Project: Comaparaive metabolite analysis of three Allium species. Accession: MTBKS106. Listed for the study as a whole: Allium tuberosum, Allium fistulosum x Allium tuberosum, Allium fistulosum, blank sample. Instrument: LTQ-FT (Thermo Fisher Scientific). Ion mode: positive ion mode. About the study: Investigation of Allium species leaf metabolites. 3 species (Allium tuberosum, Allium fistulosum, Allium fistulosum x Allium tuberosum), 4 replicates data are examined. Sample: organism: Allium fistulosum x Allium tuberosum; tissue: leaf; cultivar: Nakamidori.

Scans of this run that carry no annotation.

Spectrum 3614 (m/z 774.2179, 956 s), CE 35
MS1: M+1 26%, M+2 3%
peaks = [(287.124, 12), (288.185, 4), (431.214, 2), (449.075, 20), (450.134, 11), (491.105, 2), (593.026, 5), (611.079, 100), (612.139, 46), (756.161, 2)]

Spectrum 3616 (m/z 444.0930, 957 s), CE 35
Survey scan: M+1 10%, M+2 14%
peaks = [(211.083, 1), (251.158, 63), (314.956, 100), (369.003, 4), (370.184, 1), (380.047, 53), (426.130, 3)]

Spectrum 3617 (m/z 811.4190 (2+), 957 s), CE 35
peaks = [(666.081, 23), (680.057, 72), (680.960, 21), (722.639, 20), (736.321, 90), (737.008, 100), (788.135, 32), (1164.503, 26), (1165.559, 19), (1221.675, 13)]

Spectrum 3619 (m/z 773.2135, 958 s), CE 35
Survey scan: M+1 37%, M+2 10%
peaks = [(287.153, 14), (449.042, 21), (611.018, 100)]

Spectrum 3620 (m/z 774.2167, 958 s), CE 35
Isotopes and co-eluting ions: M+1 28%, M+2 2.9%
peaks = [(287.216, 12), (287.991, 2), (330.077, 2), (431.292, 2), (449.057, 10), (450.207, 16), (594.235, 3), (611.161, 30), (612.094, 100), (756.298, 3)]

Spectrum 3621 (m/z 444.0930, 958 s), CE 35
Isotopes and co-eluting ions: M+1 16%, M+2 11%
peaks = [(211.019, 2), (251.056, 63), (314.919, 100), (368.982, 4), (369.927, 1), (380.062, 54), (425.998, 5)]

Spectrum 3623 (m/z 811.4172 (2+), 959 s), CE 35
peaks = [(666.098, 13), (680.040, 51), (681.013, 10), (722.398, 8), (736.579, 100), (737.506, 21), (788.103, 21), (1065.533, 8), (1164.566, 16), (1165.487, 9)]

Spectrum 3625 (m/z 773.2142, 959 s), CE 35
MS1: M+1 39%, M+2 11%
peaks = [(287.189, 10), (449.075, 22), (593.264, 2), (611.011, 100)]

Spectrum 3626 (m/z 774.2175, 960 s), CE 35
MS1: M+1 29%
peaks = [(287.135, 25), (288.153, 3), (312.120, 2), (449.079, 31), (450.137, 18), (479.262, 3), (533.067, 2), (593.068, 4), (611.032, 100), (612.095, 77)]

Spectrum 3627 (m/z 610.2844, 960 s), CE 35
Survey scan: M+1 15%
peaks = [(195.106, 12), (236.182, 8), (365.233, 12), (368.241, 9), (397.245, 100), (398.332, 29), (436.207, 13), (448.161, 94), (449.208, 27), (577.230, 25)]

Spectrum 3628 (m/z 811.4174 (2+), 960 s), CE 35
peaks = [(666.044, 13), (680.072, 46), (681.024, 9), (722.594, 12), (736.580, 100), (737.465, 17), (788.132, 19), (1065.567, 8), (1164.548, 16), (1165.529, 11)]

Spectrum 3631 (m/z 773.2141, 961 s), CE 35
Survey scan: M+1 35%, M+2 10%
peaks = [(287.022, 12), (431.107, 1), (449.020, 27), (592.896, 1), (611.083, 100)]

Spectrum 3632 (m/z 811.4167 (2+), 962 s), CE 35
peaks = [(680.091, 75), (680.996, 15), (723.033, 11), (736.308, 100), (737.047, 95), (788.146, 32), (1065.514, 12), (1164.517, 27), (1165.580, 17), (1221.578, 11)]

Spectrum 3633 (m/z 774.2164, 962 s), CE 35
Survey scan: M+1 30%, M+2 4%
peaks = [(287.141, 11), (288.189, 6), (449.068, 17), (450.174, 16), (593.204, 2), (594.038, 4), (610.971, 48), (612.032, 100), (612.738, 3), (715.280, 2)]

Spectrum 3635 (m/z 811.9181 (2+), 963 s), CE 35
peaks = [(666.297, 15), (679.980, 16), (680.612, 46), (722.839, 13), (736.804, 100), (737.555, 44), (788.597, 25), (793.653, 11), (1164.632, 10), (1165.560, 18)]

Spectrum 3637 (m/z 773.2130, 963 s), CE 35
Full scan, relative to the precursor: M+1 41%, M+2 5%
peaks = [(287.047, 12), (329.157, 1), (449.114, 24), (593.156, 2), (611.050, 100), (611.906, 1)]

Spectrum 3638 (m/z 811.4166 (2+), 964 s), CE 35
peaks = [(666.001, 12), (680.067, 48), (681.024, 11), (722.658, 12), (736.592, 100), (737.585, 22), (788.108, 18), (1065.500, 8), (1164.580, 16), (1165.537, 11)]

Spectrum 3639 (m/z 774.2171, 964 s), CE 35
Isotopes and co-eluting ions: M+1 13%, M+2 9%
peaks = [(287.183, 6), (288.089, 6), (449.056, 19), (450.123, 9), (611.051, 100), (612.030, 88), (680.136, 2), (748.935, 4), (756.057, 4), (757.450, 3)]

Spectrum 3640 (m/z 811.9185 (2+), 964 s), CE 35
peaks = [(666.285, 9), (680.257, 38), (681.026, 17), (722.967, 10), (736.965, 100), (738.093, 8), (788.522, 19), (793.701, 8), (1165.563, 13), (1222.596, 7)]

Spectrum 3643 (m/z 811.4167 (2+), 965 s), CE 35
peaks = [(666.119, 14), (679.838, 26), (680.559, 25), (722.606, 12), (736.587, 100), (737.482, 18), (788.105, 14), (1065.469, 7), (1164.561, 17), (1165.573, 11)]

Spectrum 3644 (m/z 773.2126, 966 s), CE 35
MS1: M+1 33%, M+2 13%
peaks = [(287.077, 16), (449.112, 22), (491.130, 1), (593.095, 1), (611.104, 100), (754.767, 1), (755.712, 1)]

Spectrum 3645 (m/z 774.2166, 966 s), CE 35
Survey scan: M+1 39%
peaks = [(287.145, 10), (288.098, 9), (323.319, 3), (449.071, 8), (450.110, 11), (610.522, 3), (611.360, 58), (612.224, 100), (677.169, 4), (759.965, 4)]

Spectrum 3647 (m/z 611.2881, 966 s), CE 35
peaks = [(366.322, 12), (369.259, 10), (397.242, 50), (398.289, 95), (399.271, 19), (437.179, 13), (448.176, 41), (449.222, 100), (450.296, 19), (578.312, 28)]

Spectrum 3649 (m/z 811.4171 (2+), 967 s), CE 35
peaks = [(666.064, 12), (680.094, 46), (680.964, 10), (722.354, 7), (723.104, 8), (736.575, 100), (737.503, 19), (788.081, 19), (1164.553, 15), (1165.615, 10)]

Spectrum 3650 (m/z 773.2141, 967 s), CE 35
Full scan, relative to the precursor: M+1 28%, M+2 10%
peaks = [(287.057, 11), (449.126, 18), (491.271, 1), (593.201, 1), (611.025, 100), (691.590, 1), (740.886, 1)]

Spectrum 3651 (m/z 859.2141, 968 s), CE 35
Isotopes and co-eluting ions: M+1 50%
peaks = [(287.025, 100), (328.967, 9), (449.107, 64), (491.149, 2), (517.176, 5), (535.129, 15), (611.167, 55), (679.144, 4), (696.370, 2), (697.000, 43)]

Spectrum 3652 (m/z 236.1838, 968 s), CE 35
peaks = [(86.092, 100), (87.101, 57), (151.103, 8), (166.105, 70), (221.266, 3)]

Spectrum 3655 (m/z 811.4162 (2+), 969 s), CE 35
peaks = [(666.055, 12), (680.110, 46), (722.609, 12), (736.571, 100), (737.614, 14), (787.858, 10), (788.588, 11), (1164.505, 18), (1165.553, 11), (1221.608, 8)]

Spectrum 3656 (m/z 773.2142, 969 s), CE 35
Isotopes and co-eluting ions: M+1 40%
peaks = [(287.127, 16), (449.165, 27), (451.288, 1), (491.070, 2), (593.055, 2), (611.070, 100), (613.341, 1), (650.475, 2), (734.851, 2), (755.301, 3)]

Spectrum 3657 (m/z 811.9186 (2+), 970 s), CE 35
peaks = [(666.215, 9), (680.261, 34), (681.067, 15), (722.848, 8), (736.968, 100), (737.938, 9), (788.626, 19), (1066.532, 6), (1165.531, 15), (1166.569, 6)]

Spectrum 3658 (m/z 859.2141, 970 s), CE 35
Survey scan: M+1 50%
peaks = [(287.122, 100), (311.117, 2), (329.235, 6), (449.081, 58), (491.191, 3), (517.179, 5), (534.973, 15), (611.072, 50), (679.019, 5), (696.978, 39)]

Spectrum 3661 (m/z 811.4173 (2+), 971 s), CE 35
peaks = [(666.069, 12), (680.096, 50), (681.004, 11), (722.706, 13), (736.603, 100), (737.522, 22), (788.110, 19), (1164.525, 17), (1165.618, 10), (1221.607, 9)]

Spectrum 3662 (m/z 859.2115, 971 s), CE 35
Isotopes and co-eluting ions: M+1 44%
peaks = [(287.053, 100), (329.125, 4), (431.221, 2), (449.064, 48), (491.089, 2), (517.097, 4), (535.075, 11), (610.971, 43), (678.852, 2), (697.022, 42)]

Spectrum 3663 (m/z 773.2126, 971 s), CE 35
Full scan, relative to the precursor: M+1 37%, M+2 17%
peaks = [(241.145, 2), (287.103, 11), (449.137, 27), (512.196, 2), (593.057, 4), (606.940, 2), (611.056, 100), (635.548, 2), (642.413, 2), (754.613, 4)]

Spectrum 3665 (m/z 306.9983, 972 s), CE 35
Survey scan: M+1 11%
peaks = [(130.072, 16), (187.050, 3), (249.078, 3), (260.988, 6), (265.927, 100), (278.989, 3), (279.987, 2), (283.117, 3), (283.743, 4), (289.147, 11)]

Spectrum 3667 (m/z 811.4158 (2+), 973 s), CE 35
peaks = [(666.065, 14), (680.098, 40), (680.822, 9), (722.629, 12), (736.539, 100), (737.527, 18), (788.133, 15), (793.575, 7), (1164.565, 18), (1165.542, 11)]

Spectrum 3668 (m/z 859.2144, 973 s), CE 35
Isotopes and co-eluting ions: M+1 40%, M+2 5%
peaks = [(287.079, 100), (329.175, 8), (449.108, 60), (491.165, 4), (517.107, 6), (535.084, 15), (611.019, 59), (678.970, 4), (696.541, 6), (697.150, 40)]

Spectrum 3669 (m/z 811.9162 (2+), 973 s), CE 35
peaks = [(666.305, 10), (680.261, 34), (681.079, 18), (722.986, 12), (736.953, 100), (737.980, 8), (788.605, 17), (802.268, 8), (1164.699, 7), (1165.608, 12)]

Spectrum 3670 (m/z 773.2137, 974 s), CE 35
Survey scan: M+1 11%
peaks = [(287.144, 16), (376.865, 2), (431.202, 4), (449.185, 22), (551.224, 2), (610.985, 100), (662.281, 2), (707.039, 3), (750.045, 3), (754.416, 4)]

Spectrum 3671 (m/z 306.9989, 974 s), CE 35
peaks = [(130.166, 7), (261.115, 4), (262.939, 2), (265.891, 100), (276.209, 1), (278.976, 2), (283.059, 3), (283.714, 2), (288.019, 2), (289.074, 4)]

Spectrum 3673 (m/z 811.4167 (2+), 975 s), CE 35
peaks = [(680.101, 88), (681.036, 13), (722.740, 22), (736.301, 88), (737.027, 100), (787.861, 15), (788.619, 20), (1065.434, 14), (1164.546, 28), (1165.602, 16)]

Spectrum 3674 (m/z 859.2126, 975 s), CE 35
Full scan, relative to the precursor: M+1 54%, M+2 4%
peaks = [(287.064, 100), (329.182, 6), (431.151, 3), (449.106, 60), (491.101, 3), (517.169, 6), (535.073, 13), (611.049, 50), (679.101, 3), (697.034, 47)]

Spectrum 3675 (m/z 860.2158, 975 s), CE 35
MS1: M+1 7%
peaks = [(287.180, 100), (288.186, 8), (329.079, 7), (449.044, 52), (450.072, 10), (534.963, 13), (610.993, 43), (612.014, 6), (696.969, 50), (698.011, 10)]

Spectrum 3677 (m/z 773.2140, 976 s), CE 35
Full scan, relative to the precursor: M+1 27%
peaks = [(286.946, 7), (449.016, 19), (542.335, 3), (611.042, 100), (612.273, 4), (635.433, 3), (642.340, 3), (703.215, 3), (750.441, 3), (754.674, 7)]

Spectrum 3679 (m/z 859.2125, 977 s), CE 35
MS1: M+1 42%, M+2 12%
peaks = [(287.119, 100), (329.173, 8), (431.159, 4), (449.095, 51), (517.224, 4), (534.982, 9), (610.994, 48), (679.111, 3), (696.451, 4), (697.073, 44)]

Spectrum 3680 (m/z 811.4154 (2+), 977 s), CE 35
peaks = [(666.080, 24), (680.106, 80), (681.015, 21), (723.101, 15), (736.316, 96), (737.054, 100), (788.077, 34), (793.143, 14), (1164.543, 29), (1165.626, 21)]

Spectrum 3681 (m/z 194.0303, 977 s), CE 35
peaks = [(105.012, 6), (151.985, 100)]

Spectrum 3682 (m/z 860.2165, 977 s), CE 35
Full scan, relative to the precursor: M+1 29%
peaks = [(287.040, 100), (288.176, 11), (329.181, 8), (449.056, 50), (517.119, 5), (535.184, 13), (611.047, 51), (612.216, 6), (696.927, 47), (697.911, 8)]

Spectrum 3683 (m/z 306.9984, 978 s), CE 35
peaks = [(130.040, 7), (242.806, 3), (261.040, 3), (265.961, 100), (269.699, 2), (280.038, 1), (288.273, 2), (289.198, 3), (298.115, 3), (298.764, 3)]

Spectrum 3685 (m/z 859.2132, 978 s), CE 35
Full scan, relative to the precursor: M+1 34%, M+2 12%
peaks = [(287.116, 100), (329.164, 6), (431.104, 2), (449.046, 49), (491.165, 4), (517.034, 6), (535.010, 10), (611.031, 47), (679.064, 3), (697.057, 44)]

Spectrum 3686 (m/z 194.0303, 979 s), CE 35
peaks = [(104.974, 7), (151.952, 100), (177.095, 5)]

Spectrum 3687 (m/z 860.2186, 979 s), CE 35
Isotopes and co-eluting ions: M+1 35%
peaks = [(287.074, 100), (329.190, 6), (431.191, 4), (449.060, 60), (491.195, 3), (517.070, 5), (535.087, 15), (611.029, 56), (679.155, 3), (696.948, 53)]

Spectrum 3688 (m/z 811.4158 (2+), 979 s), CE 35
peaks = [(666.027, 16), (679.843, 25), (680.579, 30), (723.109, 12), (736.595, 100), (737.502, 23), (788.126, 19), (793.185, 10), (1164.492, 16), (1165.499, 10)]

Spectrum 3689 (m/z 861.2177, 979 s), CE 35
peaks = [(287.088, 100), (288.081, 59), (289.199, 20), (449.058, 28), (450.102, 31), (611.039, 15), (612.270, 32), (613.171, 40), (698.061, 35), (699.063, 38)]

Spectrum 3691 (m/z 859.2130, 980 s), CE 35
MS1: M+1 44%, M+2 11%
peaks = [(287.067, 100), (329.150, 6), (431.123, 2), (449.066, 54), (491.196, 2), (517.097, 5), (535.118, 16), (611.077, 52), (679.049, 3), (696.949, 47)]

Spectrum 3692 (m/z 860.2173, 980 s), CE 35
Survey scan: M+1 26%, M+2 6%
peaks = [(287.067, 100), (329.126, 8), (431.116, 2), (449.080, 57), (491.121, 2), (517.216, 6), (534.991, 15), (611.016, 52), (679.154, 3), (696.945, 54)]

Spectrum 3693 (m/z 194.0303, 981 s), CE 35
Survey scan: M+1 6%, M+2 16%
peaks = [(105.074, 6), (151.930, 100), (176.875, 6)]

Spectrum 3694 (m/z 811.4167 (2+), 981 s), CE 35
peaks = [(666.051, 12), (680.063, 43), (680.985, 8), (723.213, 6), (736.612, 100), (737.546, 14), (788.130, 17), (1065.523, 8), (1164.524, 15), (1165.587, 8)]

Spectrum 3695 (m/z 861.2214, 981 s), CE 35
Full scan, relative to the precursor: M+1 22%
peaks = [(287.101, 100), (288.048, 85), (289.060, 50), (448.996, 36), (450.146, 43), (451.227, 58), (537.079, 32), (612.040, 33), (613.038, 73), (699.010, 62)]

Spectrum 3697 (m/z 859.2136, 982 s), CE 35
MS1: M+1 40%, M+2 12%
peaks = [(287.156, 100), (329.070, 6), (431.226, 3), (449.007, 59), (491.054, 4), (517.179, 5), (535.055, 12), (611.022, 55), (679.181, 3), (696.912, 48)]
